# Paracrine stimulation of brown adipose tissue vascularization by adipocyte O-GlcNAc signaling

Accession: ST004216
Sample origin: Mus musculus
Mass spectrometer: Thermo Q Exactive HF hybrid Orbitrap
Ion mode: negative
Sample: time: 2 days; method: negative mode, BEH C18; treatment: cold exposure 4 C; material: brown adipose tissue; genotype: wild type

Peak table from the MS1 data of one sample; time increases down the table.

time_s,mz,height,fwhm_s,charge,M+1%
477,354.2285,1.7e4,6,-,-
477,407.2342,1.7e4,2,-,-
477,340.1562,1.6e4,3,-,-
477,431.1710,1.5e4,4,-,-
477,301.1208,1.3e4,3,-,-
478,287.2225,2.9e4,3,-,-
479,327.2176,6.7e4,7,-,-
479,504.2961,2.3e4,4,1,38
479,309.2070,2.4e5,5,1,18
479,344.1536,5.1e4,3,-,-
479,506.1928,2.2e4,3,-,-
479,443.1975,1.9e4,3,-,-
479,447.1341,1.9e4,3,-,-
479,395.2050,1.4e4,4,-,-
479,479.1740,1.4e4,3,-,-
480,241.0721,4.3e4,9,2,22
480,483.1513,2.3e4,9,1,28
480,428.2765,7.7e4,3,-,-
480,411.2864,4.1e4,3,-,-
480,401.2575,2.9e4,3,-,-
480,277.1806,2.9e4,4,-,-
482,373.2344,1.8e4,5,-,-
482,284.2229,2.3e5,3,1,18
482,356.2442,9.8e4,5,1,20
482,371.1896,4.5e4,3,1,21
482,215.1651,3.8e4,3,-,-
482,239.1651,3.3e4,3,-,-
482,267.1963,2.6e4,3,-,-
483,341.1791,1.1e5,3,1,19
483,287.1684,1.4e4,2,-,-
483,129.9758,2.1e5,52,-,-
483,506.2517,1.4e4,3,-,-
484,447.1974,1.3e4,8,-,-
485,379.2101,3.5e4,8,1,24
485,179.1078,2.8e4,4,-,-
485,389.2292,2.8e4,7,1,21
485,372.2391,1.7e5,4,1,18
485,362.2103,5.3e4,6,1,19
485,328.2128,5.1e4,3,1,20
485,249.1494,5.0e4,4,1,15
486,259.1911,3.2e4,3,1,16
487,354.2286,1.4e5,3,1,19
487,241.1808,1.3e5,3,1,15
487,344.1998,7.0e4,3,1,18
487,371.2186,3.6e4,3,-,-
487,429.2426,1.6e4,3,-,-
487,308.2230,6.8e4,4,1,21
488,335.2227,3.4e4,4,1,25
488,244.1374,3.2e4,3,-,-
488,229.1807,2.6e4,5,-,-
488,337.1185,2.5e4,3,-,-
488,354.1087,2.0e4,2,-,-
488,283.1525,2.2e5,3,1,13
488,323.2227,1.8e5,4,1,19
488,300.1427,1.4e5,3,-,-
488,351.1400,5.0e4,4,1,19
488,273.1235,4.0e4,2,-,-
488,194.0822,3.4e4,3,-,-
488,419.1274,2.4e4,3,-,-
489,155.1079,1.5e4,5,-,-
490,171.1028,8.3e4,6,-,-
490,209.1183,7.6e4,6,1,13
490,395.2050,7.0e4,6,-,-
490,291.1963,5.6e4,6,1,20
490,335.1498,5.2e4,4,1,18
490,283.1912,5.2e4,4,1,13
490,137.0973,3.6e4,3,-,-
490,363.1942,3.3e4,6,-,-
490,463.1922,2.8e4,5,-,-
490,412.1951,1.8e4,5,-,-
490,431.1710,1.8e4,4,-,-
490,385.1762,1.4e4,5,-,-
490,186.9295,1.4e4,93,-,-
490,174.9561,2.0e5,50,-,-
490,353.1791,8.4e4,3,-,-
490,346.2153,6.5e4,3,-,-
490,249.1527,4.2e4,3,-,-
490,373.2343,1.9e4,6,-,-
490,348.2125,1.6e4,4,-,-
490,476.1920,1.5e4,3,-,-
490,390.2396,1.4e4,3,-,-
490,236.1054,1.4e4,5,-,-
491,195.1390,9.0e4,3,-,-
491,130.9442,5.4e4,204,-,-
491,223.1339,2.1e4,4,-,-
491,97.0118,1.9e4,262,-,-
491,343.2126,1.8e4,3,-,-
492,344.1997,1.0e5,3,1,17
492,375.1400,1.6e5,3,1,15
492,297.1237,1.2e5,3,1,14
492,285.2068,1.1e5,3,1,15
492,354.2285,9.6e4,3,1,20
492,479.3373,9.3e4,2,1,31
492,443.1274,5.9e4,3,1,15
492,501.3190,5.3e4,2,1,31
492,487.3227,4.9e4,2,-,-
492,365.1112,3.1e4,2,-,-
492,179.1442,3.0e4,3,-,-
492,371.2187,2.6e4,3,-,-
492,397.1219,2.5e4,3,-,-
